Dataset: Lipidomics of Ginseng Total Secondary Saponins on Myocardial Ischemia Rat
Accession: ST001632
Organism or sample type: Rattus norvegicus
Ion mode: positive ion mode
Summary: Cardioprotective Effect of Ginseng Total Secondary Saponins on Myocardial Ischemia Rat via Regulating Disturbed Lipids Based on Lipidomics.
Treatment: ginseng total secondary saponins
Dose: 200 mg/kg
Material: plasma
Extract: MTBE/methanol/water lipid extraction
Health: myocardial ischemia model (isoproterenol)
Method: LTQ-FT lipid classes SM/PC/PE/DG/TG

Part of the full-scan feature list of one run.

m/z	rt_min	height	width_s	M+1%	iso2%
409.187	1.10	7.1e3	4	-	-
690.619	1.14	2.5e3	17	-	-
696.538	1.27	1.7e3	16	-	-
511.324	1.38	1.7e3	14	-	-
464.374	1.41	1.8e3	25	-	-
408.311	1.47	2.0e3	9	-	-
666.619	1.52	1.2e3	4	-	-
511.324	1.65	1.3e3	21	-	-
540.360	1.67	9.2e2	5	-	-
436.343	1.74	3.2e3	12	-	-
432.281	1.78	4.2e3	5	-	-
559.325	1.96	2.1e3	7	-	-
476.307	2.23	4.5e3	5	-	-
539.356	2.32	3.8e3	15	-	-
525.341	2.32	3.7e3	24	-	-
560.328	2.49	3.0e3	8	-	-
511.325	2.49	1.8e3	20	-	-
520.334	2.58	8.8e3	5	-	-
604.355	2.71	6.2e3	7	-	-
690.619	2.74	1.3e3	7	-	-
420.259	2.74	9.8e2	4	-	-
408.311	2.76	1.6e3	20	-	-
564.360	2.78	9.9e3	7	26	-
648.381	2.87	1.1e4	4	26	-
632.817	2.92	1.1e4	6	-	-
436.342	2.94	2.4e3	13	-	-
408.311	3.05	2.0e3	14	-	-
566.428	3.14	2.4e3	11	-	-
436.161	3.16	1.0e4	3	-	-
540.330	3.16	4.3e3	4	-	-
588.410	3.16	3.6e3	10	-	-
583.455	3.16	3.4e3	10	-	-
682.621	3.18	9.2e3	10	96	-
584.357	3.21	7.3e3	4	-	-
606.370	3.23	8.0e3	5	53	-
815.582	3.23	2.9e3	6	-	-
810.626	3.23	2.3e3	7	-	-
628.383	3.27	7.4e3	7	-	-
672.911	3.33	6.9e3	4	-	-
694.421	3.37	9.7e3	8	-	-
716.435	3.38	7.6e3	7	61	-
1027.547	3.56	8.4e3	4	-	-
531.310	3.72	7.0e3	5	-	-
436.342	3.74	2.3e3	9	-	-
816.586	3.84	2.2e3	8	-	-
539.355	3.90	2.7e3	8	-	-
698.314	3.98	3.7e3	10	-	-
533.326	4.04	7.7e3	5	-	-
464.301	4.04	6.1e3	4	-	-
793.600	4.12	3.2e3	12	-	-
517.331	4.15	4.3e3	5	-	-
793.598	4.35	3.5e3	3	-	-
467.348	4.93	6.0e3	5	-	-
424.306	5.03	3.9e3	6	-	-
453.344	5.10	3.1e3	6	-	-
724.569	5.11	3.5e3	16	-	-
703.500	5.11	2.6e3	17	-	-
837.653	5.18	2.2e3	8	-	-
815.581	5.20	9.0e3	23	-	-
423.264	5.40	6.5e3	7	-	-
512.335	5.42	1.2e4	7	-	-
590.237	5.47	1.0e4	7	-	-
793.599	5.53	3.3e3	21	-	-
555.527	5.58	8.1e3	4	-	-
406.353	5.60	9.3e3	7	-	-
426.312	5.63	7.6e3	7	-	-
431.277	5.65	1.1e4	9	-	-
724.568	5.68	7.2e3	6	-	-
793.598	5.76	4.6e3	12	-	-
837.653	5.78	3.1e3	6	-	-
467.348	5.89	6.5e3	6	-	-
460.269	5.96	7.4e3	4	-	-
483.249	5.98	1.1e4	4	-	-
588.410	5.98	3.2e3	8	-	-
724.569	6.03	2.7e3	6	-	-
560.335	6.05	4.0e3	7	-	-
495.405	6.05	3.2e3	9	-	-
493.389	6.20	9.7e3	8	-	-
684.214	6.21	6.2e3	15	-	-
638.186	6.23	6.4e3	5	-	-
724.569	6.23	2.7e3	5	-	-
657.203	6.25	6.4e3	11	-	-
680.514	6.34	6.4e3	59	-	-
703.499	6.43	3.1e3	8	-	-
495.404	6.47	1.1e4	6	-	-
837.653	6.61	7.5e3	7	-	-
810.625	6.62	1.0e4	11	-	-
724.569	6.62	1.0e4	10	-	-
816.585	6.67	3.8e3	5	-	-
410.326	6.84	7.6e3	7	-	-
703.499	6.87	3.6e3	9	-	-
490.290	6.95	9.0e3	10	-	-
494.392	7.01	5.9e3	8	-	-
588.410	7.10	5.6e3	17	-	-
786.202	7.13	7.8e3	6	-	-
402.238	7.18	8.8e3	6	-	-
512.335	7.23	9.0e3	7	-	-
837.653	7.23	8.6e3	12	-	-
927.662	7.30	1.0e4	16	-	-
724.569	7.30	1.0e4	12	-	-
703.500	7.32	6.0e3	20	-	-
544.379	7.46	7.9e3	5	-	-
496.287	7.84	1.2e4	7	-	-
497.343	8.53	1.1e4	13	-	-
510.384	8.61	8.3e3	9	-	-
461.286	8.73	6.4e3	9	-	-
927.662	8.78	9.7e3	3	-	-
588.410	9.54	6.0e3	6	-	-
538.373	9.55	7.4e3	9	-	-
517.371	9.63	9.9e3	9	-	-
421.262	9.83	1.1e4	7	-	-
811.630	9.91	5.7e3	8	-	-
441.132	10.00	1.1e4	6	-	-
504.353	10.05	8.1e3	9	-	-
724.570	10.11	9.5e3	4	-	-
811.628	10.19	8.0e3	14	-	-
588.410	10.58	8.8e3	18	-	-
404.236	10.59	5.4e3	6	-	-
421.263	10.67	6.8e3	18	-	-
404.236	10.72	6.6e3	4	-	-
426.218	10.75	6.9e3	9	-	-
436.342	10.78	6.2e3	6	-	-
430.243	11.15	8.5e3	9	-	-
449.337	11.20	7.8e3	21	-	-
559.418	11.20	6.8e3	8	-	-
817.559	11.31	1.1e4	10	-	-
448.290	11.32	9.6e3	9	-	-
493.410	11.35	5.5e3	7	-	-
441.189	11.40	8.3e3	24	-	-
679.206	11.42	9.1e3	4	-	-
826.619	11.45	1.1e4	21	-	-
798.564	11.48	9.7e3	6	-	-
816.494	11.51	9.8e3	14	-	-
447.345	11.63	6.7e3	9	-	-
758.193	14.13	1.1e4	6	-	-
680.480	16.40	1.1e4	21	-	-
810.536	16.57	6.2e3	6	-	-
459.322	16.97	1.1e4	6	-	-
811.629	17.01	9.8e3	6	-	-
806.569	17.06	9.0e3	9	-	-
441.188	17.18	9.4e3	11	-	-
459.322	17.33	1.1e4	14	-	-
492.405	17.69	8.7e3	6	-	-
798.586	17.73	9.1e3	11	-	-
602.395	17.73	8.8e3	7	-	-
920.770	17.83	1.1e4	8	-	-
1010.910	17.90	1.1e4	13	-	-
454.293	17.92	7.4e3	7	-	-
804.545	18.01	1.2e4	28	-	-
520.437	18.07	1.0e4	4	-	-
492.405	18.07	9.4e3	6	-	-
602.395	18.12	1.1e4	6	-	-
920.771	18.13	8.4e3	6	-	-
459.322	18.16	1.1e4	8	-	-
760.585	18.24	9.9e3	23	-	-
1013.931	18.30	9.7e3	15	-	-
806.569	18.43	1.1e4	9	-	-
426.218	18.44	8.3e3	5	-	-
760.586	18.50	1.0e4	6	-	-
426.219	18.81	8.6e3	5	-	-
827.438	18.83	1.0e4	6	-	-
834.601	18.83	7.2e3	6	-	-
807.573	18.86	7.3e3	6	-	-
429.240	18.92	7.7e3	8	-	-
404.236	19.03	6.4e3	6	-	-
872.771	19.07	1.1e4	8	-	-
798.588	19.24	1.0e4	12	-	-
602.395	19.29	9.4e3	10	-	-
429.240	19.32	8.2e3	14	-	-
426.218	19.40	7.4e3	8	-	-
698.544	19.52	6.2e3	9	-	-
816.494	19.57	6.2e3	8	-	-
680.481	19.60	8.7e3	6	-	-
459.321	19.68	1.0e4	7	-	-
783.572	19.69	1.0e4	14	-	-
429.240	19.69	9.7e3	6	-	-
404.236	19.86	1.1e4	6	-	-
680.481	19.86	6.2e3	6	-	-
811.629	20.08	1.2e4	36	-	-
588.409	20.08	1.1e4	6	-	-
520.436	20.34	6.2e3	8	-	-
680.478	20.40	6.8e3	17	-	-
872.770	20.42	1.1e4	19	-	-
816.494	20.42	9.9e3	10	-	-
872.769	20.65	6.0e3	7	-	-
698.546	20.69	1.1e4	6	-	-
588.410	20.71	1.0e4	20	-	-
816.495	20.73	6.7e3	6	-	-
442.389	20.76	1.2e4	12	-	-
588.410	20.88	7.4e3	10	-	-
583.454	20.89	8.3e3	4	-	-
429.240	21.08	1.2e4	15	-	-
426.218	21.10	8.6e3	23	-	-
874.786	21.17	1.1e4	49	-	-
760.585	21.20	9.1e3	6	-	-
698.545	21.31	8.5e3	13	-	-
429.240	21.51	1.0e4	32	-	-
441.189	21.54	9.8e3	13	-	-
760.585	21.57	8.4e3	5	-	-
454.293	21.64	8.3e3	8	-	-
874.786	21.67	8.2e3	20	-	-
602.395	21.70	6.4e3	9	-	-
783.571	21.79	1.1e4	25	-	-
816.495	21.79	6.3e3	8	-	-
566.428	22.01	8.2e3	7	-	-
698.545	22.02	7.8e3	10	-	-
827.441	22.16	8.2e3	8	-	-
588.410	22.18	7.3e3	13	-	-
811.628	22.19	1.1e4	29	-	-
783.572	22.19	9.1e3	22	-	-
807.573	22.22	8.2e3	8	-	-
404.236	22.22	7.4e3	13	-	-
874.787	22.24	1.0e4	17	-	-
827.440	22.32	9.3e3	6	-	-
681.517	22.36	7.4e3	5	-	-
429.240	22.38	8.6e3	32	-	-
816.495	22.39	1.1e4	23	-	-
471.270	22.41	1.1e4	6	-	-
454.292	22.46	8.5e3	13	-	-
806.569	22.58	1.2e4	19	-	-
471.270	22.58	1.1e4	9	-	-
520.436	22.58	1.1e4	13	-	-
602.395	22.60	1.2e4	22	-	-
588.409	22.63	8.2e3	9	-	-
454.293	22.67	9.8e3	12	-	-
638.571	22.67	9.3e3	9	-	-
783.573	22.70	8.0e3	16	-	-
447.344	22.81	7.9e3	9	-	-
787.604	22.84	1.1e4	57	-	-
454.293	22.84	7.7e3	6	-	-
429.240	22.94	1.1e4	18	-	-
816.495	22.94	7.3e3	13	-	-
426.218	23.00	1.0e4	10	-	-
492.405	23.01	7.0e3	6	-	-
922.706	23.11	9.1e3	10	-	-
698.545	23.11	8.3e3	6	-	-
602.395	23.26	1.0e4	8	-	-
415.169	23.26	7.2e3	5	-	-
429.240	23.28	1.1e4	6	-	-
874.787	23.29	8.7e3	10	-	-
471.270	23.32	1.1e4	10	-	-
520.437	23.32	1.0e4	7	-	-
426.218	23.32	8.8e3	7	-	-
813.684	23.32	6.0e3	8	-	-
872.769	23.37	7.6e3	11	-	-
816.495	23.40	8.9e3	17	-	-
588.410	23.43	8.9e3	14	-	-
874.786	23.46	8.1e3	10	-	-
429.240	23.49	1.1e4	31	-	-
681.517	23.49	5.9e3	7	-	-
404.236	23.54	7.4e3	7	-	-
602.395	23.59	7.2e3	9	-	-
426.218	23.68	1.1e4	13	-	-
638.571	23.68	7.5e3	9	-	-
588.409	23.77	9.0e3	13	-	-
783.573	23.85	1.0e4	15	-	-
